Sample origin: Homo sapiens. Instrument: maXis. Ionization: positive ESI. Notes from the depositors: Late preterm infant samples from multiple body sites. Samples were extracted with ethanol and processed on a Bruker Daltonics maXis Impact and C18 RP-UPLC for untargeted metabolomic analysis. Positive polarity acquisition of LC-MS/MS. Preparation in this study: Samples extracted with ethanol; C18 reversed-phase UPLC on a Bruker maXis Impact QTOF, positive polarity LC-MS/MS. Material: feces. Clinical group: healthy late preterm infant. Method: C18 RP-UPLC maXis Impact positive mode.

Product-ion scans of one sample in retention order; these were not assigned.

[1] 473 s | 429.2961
ABUNDANT (over 30%)	225.0808,179.0746,427.3495,151.0791,197.0851,427.3165,125.0989
LESS ABUNDANT (10 to 30%)	207.0725,152.0844
LOW ABUNDANCE (up to 10%)	226.0831,243.0918,135.0820,95.0865,125.0608,105.0700,126.1028,198.0848,169.0902,145.1056,195.0711,161.0657,180.0809,153.0977,109.0301

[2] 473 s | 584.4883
ABUNDANT (over 30%)	133.0889,89.0626,177.1167
LESS ABUNDANT (10 to 30%)	584.4833,483.3805,221.1435,409.3539,270.3255,371.2366,189.1162
LOW ABUNDANCE (up to 10%)	85.1050,327.2040,582.8742,581.3549,484.3787,90.0666,267.1669,582.3788,239.1554

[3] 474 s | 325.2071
ABUNDANT (over 30%)	186.2264,325.2077
LESS ABUNDANT (10 to 30%)	187.2304
LOW ABUNDANCE (up to 10%)	215.0333

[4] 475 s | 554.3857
ABUNDANT (over 30%)	554.3861
LOW ABUNDANCE (up to 10%)	551.3780,551.8757,133.0903,327.2134,552.3831,175.1390,389.2597,134.0913,117.0930,538.4598

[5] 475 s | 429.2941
ABUNDANT (over 30%)	427.3513
LESS ABUNDANT (10 to 30%)	179.0748,197.0853,225.0811,151.0789
LOW ABUNDANCE (up to 10%)	125.0999,427.2501,207.0681,109.1027,121.1060,195.0690,208.0753,147.1189

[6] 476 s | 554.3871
ABUNDANT (over 30%)	554.3868
LOW ABUNDANCE (up to 10%)	551.3828,551.8753,117.0919,133.0880,177.1166,175.1351

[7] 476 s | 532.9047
ABUNDANT (over 30%)	531.3980
LESS ABUNDANT (10 to 30%)	117.0917,99.0818
LOW ABUNDANCE (up to 10%)	87.0446,530.3695,175.1384,531.3002

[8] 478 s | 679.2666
ABUNDANT (over 30%)	365.1447,337.1121,677.4977
LESS ABUNDANT (10 to 30%)	366.1487
LOW ABUNDANCE (up to 10%)	338.1137,367.1534,89.0626

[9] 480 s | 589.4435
ABUNDANT (over 30%)	411.3716,589.4419
LESS ABUNDANT (10 to 30%)	412.3754
LOW ABUNDANCE (up to 10%)	429.3829,413.3793

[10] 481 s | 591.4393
ABUNDANT (over 30%)	411.3712,589.4420,412.3751
LOW ABUNDANCE (up to 10%)	413.3768,429.3825

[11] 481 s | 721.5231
ABUNDANT (over 30%)	721.5243
LOW ABUNDANCE (up to 10%)	184.0771,719.4579,283.2711,307.2680,89.0643,718.4803,337.1135,701.5518

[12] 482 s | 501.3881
ABUNDANT (over 30%)	501.3874
LOW ABUNDANCE (up to 10%)	499.3735,261.1132,121.0671

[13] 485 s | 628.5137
ABUNDANT (over 30%)	133.0880,89.0626,177.1152,283.2664,611.4751
LESS ABUNDANT (10 to 30%)	437.3517,285.2833,625.0417,135.1218,333.1709,325.1989,134.0910

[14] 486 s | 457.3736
ABUNDANT (over 30%)	455.3604,421.3544
LESS ABUNDANT (10 to 30%)	422.3616,439.3678,437.3478
LOW ABUNDANCE (up to 10%)	193.1625,215.1471,403.3435,175.1513,161.1380,133.1019,95.0889,135.1198,149.1349,121.1034,440.3667,123.1218,438.3529,173.1358,419.3388,187.1555,147.1222,227.1837,227.1506,177.1709,455.4169,283.2106,163.1443,327.2712,149.0635,93.0737,423.3577,287.2438,109.1052,211.1515,369.3172

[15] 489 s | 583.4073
ABUNDANT (over 30%)	583.4062
LOW ABUNDANCE (up to 10%)	580.3967,117.0934,337.1158,581.4246,175.1375,581.3943,283.2684,389.2621,233.1821,505.3416,447.3001,581.3040,177.1262,267.1668,563.3910

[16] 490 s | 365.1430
ABUNDANT (over 30%)	365.1440
LOW ABUNDANCE (up to 10%)	243.1034

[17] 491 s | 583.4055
ABUNDANT (over 30%)	583.4055
LOW ABUNDANCE (up to 10%)	447.2947,267.1592,117.0953,581.4066,175.1356,483.3809,581.3647,505.3412,580.8946,563.3925,133.0897,331.2167,445.2891,506.3478,580.3867,581.8376,581.2955,233.1864,581.2444

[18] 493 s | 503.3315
ABUNDANT (over 30%)	503.3298,501.3834,283.2686
LESS ABUNDANT (10 to 30%)	501.3040
LOW ABUNDANCE (up to 10%)	284.2756,223.0299

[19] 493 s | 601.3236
ABUNDANT (over 30%)	601.3239,315.1031
LESS ABUNDANT (10 to 30%)	545.2599,259.0394,527.2489,179.0713,499.2537,471.1864
LOW ABUNDANCE (up to 10%)	316.1076,501.2681,528.2520,546.2626,443.1885,177.0317,500.2572,472.1879,445.2015,371.1314,260.0432,427.1930,241.0269,369.1150,215.0478,502.2724,415.1181,489.1951,197.0807,213.0331,397.1096,159.0216,547.2627,287.1061,333.1163,180.0758

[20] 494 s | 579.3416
ABUNDANT (over 30%)	263.0001,180.9935,235.0047
LESS ABUNDANT (10 to 30%)	244.9889,319.0636
LOW ABUNDANCE (up to 10%)	199.0038,264.0040,237.0564,219.0094,449.2025,162.9820,152.9975,216.9939,393.1377,375.1279,291.0681,281.0108,293.1218,191.0148,337.0749,275.0735,236.0073,145.0070,188.9986

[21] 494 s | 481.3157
ABUNDANT (over 30%)	283.2691,425.2208
LESS ABUNDANT (10 to 30%)	479.3454,284.2709,478.8174,443.3573

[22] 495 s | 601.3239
ABUNDANT (over 30%)	601.3241,315.1031
LESS ABUNDANT (10 to 30%)	259.0391,545.2608,527.2484,179.0714,499.2527
LOW ABUNDANCE (up to 10%)	471.1847,316.1052,546.2640,501.2683,443.1887,528.2527,177.0319,500.2573,472.1869,445.2048,260.0428,427.1939,241.0286,489.1947,371.1299,397.1091,197.0828,180.0749,369.1146,215.0475,213.0325,502.2701,425.1795,415.1237,159.0204,287.1073,444.1928

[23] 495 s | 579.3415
ABUNDANT (over 30%)	263.0002,180.9933,235.0048
LESS ABUNDANT (10 to 30%)	244.9892,319.0639
LOW ABUNDANCE (up to 10%)	199.0040,162.9829,264.0034,237.0572,216.9936,219.0091,449.2032,152.9978,393.1391,375.1289,291.0687,281.0120,337.0762,191.0138,293.1210,275.0732,181.9963,236.0088,347.1328,245.9935,207.0092

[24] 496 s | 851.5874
ABUNDANT (over 30%)	851.5884
LOW ABUNDANCE (up to 10%)	283.2684,284.2732,285.2733,133.0880,847.6398

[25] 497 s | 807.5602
ABUNDANT (over 30%)	807.5612
LOW ABUNDANCE (up to 10%)	283.2686,284.2722,184.0770,285.2761

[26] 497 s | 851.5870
ABUNDANT (over 30%)	851.5882
LOW ABUNDANCE (up to 10%)	283.2676,284.2735,133.0910,849.5940,848.6435,285.2775,177.1143

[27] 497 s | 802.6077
ABUNDANT (over 30%)	283.2685
LESS ABUNDANT (10 to 30%)	284.2723
LOW ABUNDANCE (up to 10%)	133.0887,802.6058,177.1157,785.5809,89.0618,285.2764,184.0756

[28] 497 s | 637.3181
ABUNDANT (over 30%)	581.2550,637.3191,582.2583,525.1907,393.0940
LESS ABUNDANT (10 to 30%)	337.0297
LOW ABUNDANCE (up to 10%)	526.1940,147.1192,583.2618,394.0971,469.1264,239.0511,338.0349,295.1153

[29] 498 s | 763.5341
ABUNDANT (over 30%)	763.5344
LOW ABUNDANCE (up to 10%)	184.0764,283.2689,284.2716,285.2780

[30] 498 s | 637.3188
ABUNDANT (over 30%)	581.2546,637.3190,393.0946,582.2580,525.1909
LESS ABUNDANT (10 to 30%)	337.0307
LOW ABUNDANCE (up to 10%)	526.1936,147.1195,583.2603,394.0972,469.1275,239.0513,338.0329,295.1158

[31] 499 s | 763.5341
ABUNDANT (over 30%)	763.5336
LOW ABUNDANCE (up to 10%)	184.0769,283.2686,284.2725,285.2751,760.5891

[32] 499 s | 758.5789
ABUNDANT (over 30%)	283.2690
LESS ABUNDANT (10 to 30%)	184.0767,284.2717
LOW ABUNDANCE (up to 10%)	133.0878,758.5774,89.0616,177.1156,741.5508

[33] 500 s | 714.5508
ABUNDANT (over 30%)	283.2689
LESS ABUNDANT (10 to 30%)	284.2723
LOW ABUNDANCE (up to 10%)	133.0887,714.5507,89.0620,177.1155

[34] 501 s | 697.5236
ABUNDANT (over 30%)	283.2686
LESS ABUNDANT (10 to 30%)	659.2997,284.2709
LOW ABUNDANCE (up to 10%)	660.3041,133.0885,581.2579,637.3188,89.0622,694.4599,285.2776,638.3256

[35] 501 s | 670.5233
ABUNDANT (over 30%)	283.2689
LESS ABUNDANT (10 to 30%)	284.2720
LOW ABUNDANCE (up to 10%)	133.0885,89.0618,670.5229,285.2745,177.1144

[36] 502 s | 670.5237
ABUNDANT (over 30%)	283.2686
LESS ABUNDANT (10 to 30%)	284.2718
LOW ABUNDANCE (up to 10%)	133.0883,177.1153,89.0621,285.2764

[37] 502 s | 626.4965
ABUNDANT (over 30%)	283.2687
LESS ABUNDANT (10 to 30%)	284.2721,623.0436
LOW ABUNDANCE (up to 10%)	133.0884,624.0459,89.0620

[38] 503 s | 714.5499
ABUNDANT (over 30%)	283.2688
LESS ABUNDANT (10 to 30%)	284.2726
LOW ABUNDANCE (up to 10%)	133.0890,89.0620,714.5497,177.1157

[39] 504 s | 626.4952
ABUNDANT (over 30%)	283.2681
LESS ABUNDANT (10 to 30%)	623.0435,284.2719
LOW ABUNDANCE (up to 10%)	624.0459,133.0882,541.0187,89.0623,177.1152

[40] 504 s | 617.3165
ABUNDANT (over 30%)	617.3181,315.1029
LESS ABUNDANT (10 to 30%)	540.0165,269.1407,389.1773,477.9979,561.2555,259.0384,558.0270
LOW ABUNDANCE (up to 10%)	179.0715,543.2456,393.9780,613.9300,476.0013,331.0990,275.0345,455.9917,615.4386,487.1764,333.1126,270.1442,614.4387,331.9579,413.9840,415.9802,351.1468,316.1067,562.2637,515.2506,390.1815,177.0316,544.2495,167.0715,351.9652,260.0404,125.9953
